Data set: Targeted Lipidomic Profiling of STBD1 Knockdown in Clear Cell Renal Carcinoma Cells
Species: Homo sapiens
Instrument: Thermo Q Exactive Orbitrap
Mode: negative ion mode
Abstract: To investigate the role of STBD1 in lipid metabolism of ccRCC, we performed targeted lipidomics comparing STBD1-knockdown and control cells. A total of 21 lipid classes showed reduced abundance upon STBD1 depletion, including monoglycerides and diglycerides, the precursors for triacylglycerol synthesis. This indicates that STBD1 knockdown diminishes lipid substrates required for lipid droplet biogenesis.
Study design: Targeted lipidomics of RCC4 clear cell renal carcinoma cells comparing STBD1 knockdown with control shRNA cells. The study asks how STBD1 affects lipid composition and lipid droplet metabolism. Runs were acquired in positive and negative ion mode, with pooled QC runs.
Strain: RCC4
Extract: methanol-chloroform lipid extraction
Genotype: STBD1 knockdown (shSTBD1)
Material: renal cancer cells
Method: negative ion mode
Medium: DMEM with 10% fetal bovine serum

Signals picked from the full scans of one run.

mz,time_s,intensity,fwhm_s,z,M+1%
581.3693,247,2.0e4,13,-,-
501.8617,247,2.0e4,27,-,-
666.8421,247,1.7e4,21,-,-
469.9129,247,1.6e4,27,-,-
515.8970,247,1.6e4,32,-,-
250.9811,247,1.6e4,19,-,-
733.3369,249,5.4e4,11,1,48
832.2539,249,2.6e4,9,-,-
207.9308,249,1.8e4,25,-,-
526.8761,249,1.7e4,24,-,-
393.8940,249,1.7e4,25,-,-
457.2056,250,1.4e5,9,1,35
743.3656,250,5.8e4,11,1,60
357.2801,250,4.9e4,8,-,-
457.2981,250,3.3e4,11,-,-
248.9868,250,3.2e4,204,-,-
431.2987,250,3.1e4,9,-,-
697.3603,250,2.9e4,11,-,-
282.2521,250,2.6e4,11,-,-
492.1744,250,2.6e4,6,-,-
842.2829,250,2.4e4,9,-,-
348.8696,250,2.4e4,11,-,-
346.8718,250,2.3e4,8,-,-
418.1402,250,1.9e4,9,-,-
822.2247,250,1.7e4,6,-,-
662.8247,250,1.7e4,27,-,-
797.2847,250,1.5e4,8,-,-
502.2036,252,4.6e4,11,1,33
486.2083,252,2.6e4,9,-,-
370.2788,267,1.1e5,15,1,23
407.1898,268,2.0e4,13,1,34
492.3465,275,5.6e4,13,1,32
207.8364,281,1.9e4,114,-,-
839.4875,287,3.4e4,25,-,-
369.1741,289,2.4e4,11,-,-
840.4914,291,1.8e4,32,-,-
440.1880,296,1.7e4,9,-,-
1365.9757,296,1.5e4,30,-,-
395.1897,297,2.7e4,10,-,-
815.4879,299,3.7e4,22,1,47
425.3067,300,3.3e4,11,1,35
459.3273,300,2.4e4,10,1,41
559.2167,317,5.1e4,10,1,30
568.1129,317,4.9e4,10,1,29
571.1119,317,1.8e4,8,-,-
526.1702,317,1.5e4,8,-,-
443.2478,319,2.0e5,11,1,29
578.1415,319,1.6e5,11,1,37
479.2243,319,7.5e4,11,1,31
588.1701,319,4.9e4,11,1,48
489.2532,319,2.7e4,10,1,37
628.1242,319,2.4e4,8,-,-
431.2473,321,4.6e4,8,-,-
765.4716,321,4.3e4,13,1,49
1001.4774,322,5.9e4,19,1,68
1069.4646,322,4.4e4,19,1,61
459.3271,322,3.8e4,10,-,-
650.4407,322,3.1e4,11,1,24
1326.7541,322,2.7e4,8,1,72
923.4613,324,2.5e4,16,1,59
1158.1295,324,2.4e4,13,-,-
792.8607,324,1.5e4,27,-,-
933.4904,325,1.2e5,18,1,60
583.3774,325,9.4e4,8,1,39
593.4063,325,6.8e4,10,1,28
505.3330,325,2.4e4,8,-,-
964.4193,325,1.9e4,14,1,55
1137.4527,327,2.1e4,16,-,-
995.4588,327,1.6e4,16,-,-
1123.6744,330,5.1e4,10,-,-
536.3721,330,4.3e4,10,-,-
333.9384,330,1.7e4,74,-,-
791.4872,332,1.3e5,16,1,57
677.4205,332,1.1e5,10,1,49
474.3623,332,8.5e4,8,-,-
562.3879,332,3.6e4,10,-,-
473.3064,332,3.3e4,50,-,-
668.8416,332,2.0e4,15,-,-
844.5705,332,1.8e4,10,-,-
210.9493,332,1.8e4,25,-,-
860.4763,332,1.7e4,10,-,-
306.9193,334,8.1e4,113,-,-
239.9028,334,6.5e4,11,-,-
362.9408,334,6.3e4,11,-,-
304.9141,334,4.4e4,11,-,-
508.8765,334,4.0e4,16,-,-
375.8780,334,3.7e4,13,-,-
458.8895,334,3.3e4,11,-,-
462.8789,334,3.2e4,10,-,-
600.8542,334,3.2e4,13,-,-
308.9164,334,2.8e4,21,-,-
426.2445,334,2.8e4,10,-,-
387.2389,334,2.6e4,16,-,-
420.1555,334,2.5e4,6,-,-
388.8587,334,2.3e4,15,-,-
500.8528,334,2.1e4,34,-,-
402.8852,334,2.0e4,16,-,-
240.9284,334,2.0e4,27,-,-
312.2052,334,1.9e4,31,-,-
491.3592,334,1.8e4,13,-,-
506.8619,334,1.8e4,19,-,-
359.2077,334,1.8e4,21,-,-
438.8741,334,1.8e4,24,-,-
492.8980,334,1.7e4,34,-,-
842.5545,334,1.6e4,13,-,-
220.1464,334,1.6e4,10,-,-
255.1239,334,1.6e4,23,-,-
560.8851,334,1.5e4,39,-,-
240.8705,334,1.5e4,13,-,-
446.9060,335,1.9e5,11,-,-
235.9258,335,1.9e5,11,-,-
520.9103,335,1.8e5,15,1,10
461.1444,335,1.7e5,7,1,27
514.8933,335,1.7e5,11,1,9
473.2827,335,1.7e5,8,1,35
459.1439,335,1.6e5,7,-,-
588.8979,335,1.5e5,13,1,13
310.9310,335,1.4e5,11,-,-
242.9433,335,1.4e5,11,-,-
283.2643,335,1.3e5,8,1,16
458.1450,335,1.2e5,7,-,-
582.8811,335,1.2e5,13,1,21
381.1951,335,1.2e5,7,-,-
399.1843,335,1.1e5,7,-,-
455.1458,335,1.1e5,7,-,-
396.8912,335,1.0e5,11,-,-
442.8945,335,9.7e4,13,-,-
841.5030,335,8.9e4,20,1,62
265.1480,335,8.7e4,8,-,-
460.1457,335,8.6e4,7,-,-
236.1052,335,7.9e4,10,-,-
374.9067,335,7.7e4,15,-,-
418.1586,335,7.7e4,10,-,-
578.8693,335,7.4e4,11,-,-
371.9010,335,7.1e4,10,1,35
439.8886,335,6.9e4,11,-,-
231.9313,335,6.2e4,11,-,-
1352.7701,335,6.0e4,8,1,67
221.1542,335,5.7e4,10,-,-
394.8909,335,5.7e4,11,-,-
457.1441,335,5.6e4,7,-,-
532.8660,335,5.5e4,10,-,-
656.8856,335,5.5e4,18,-,-
322.9140,335,5.4e4,13,-,-
464.8788,335,5.4e4,11,-,-
650.8685,335,5.3e4,24,-,-
382.1820,335,5.0e4,8,-,-
646.8569,335,4.8e4,16,-,-
328.9039,335,4.8e4,13,-,-
440.8892,335,4.8e4,11,-,-
398.8865,335,4.8e4,11,-,-
238.9315,335,4.8e4,24,-,-
365.8877,335,4.7e4,11,-,-
507.8755,335,4.7e4,10,-,-
576.8645,335,4.2e4,13,-,-
443.8654,335,4.2e4,11,-,-
390.9015,335,3.9e4,11,-,-
300.9020,335,3.9e4,10,-,-
718.8557,335,3.8e4,18,-,-
530.8667,335,3.8e4,10,-,-
430.9274,335,3.7e4,11,-,-
421.2268,335,3.6e4,7,-,-
640.8402,335,3.6e4,19,-,-
376.9036,335,3.3e4,10,-,-
512.8790,335,3.1e4,26,-,-
468.8969,335,3.0e4,10,-,-
724.8731,335,3.0e4,87,-,-
458.8628,335,2.9e4,15,-,-
536.8844,335,2.8e4,13,-,-
231.8708,335,2.7e4,8,-,-
644.8514,335,2.7e4,19,-,-
501.8618,335,2.6e4,13,-,-
511.8530,335,2.6e4,13,-,-
498.9149,335,2.6e4,13,-,-
427.8586,335,2.5e4,13,-,-
275.8795,335,2.5e4,13,-,-
604.8720,335,2.5e4,15,-,-
351.2515,335,2.4e4,8,-,-
254.9168,335,2.4e4,13,-,-
285.9086,335,2.3e4,10,-,-
443.1489,335,2.3e4,8,-,-
289.8855,335,2.2e4,13,-,-
495.8462,335,2.2e4,11,-,-
469.9134,335,2.2e4,23,-,-
594.8375,335,2.2e4,13,-,-
566.9021,335,2.1e4,34,-,-
257.2122,335,2.1e4,31,-,-
330.8991,335,2.1e4,10,-,-
534.8617,335,1.9e4,18,-,-
390.8733,335,1.9e4,6,-,-
580.8666,335,1.9e4,28,-,-
244.8974,335,1.8e4,8,-,-
643.8504,335,1.8e4,11,-,-
859.4740,335,1.7e4,18,-,-
299.9194,335,1.7e4,21,-,-
273.8813,335,1.6e4,15,-,-
322.9048,335,1.6e4,19,-,-
327.2179,335,1.5e4,38,-,-
412.1924,337,1.4e5,11,1,30
510.8820,337,6.9e4,24,-,-
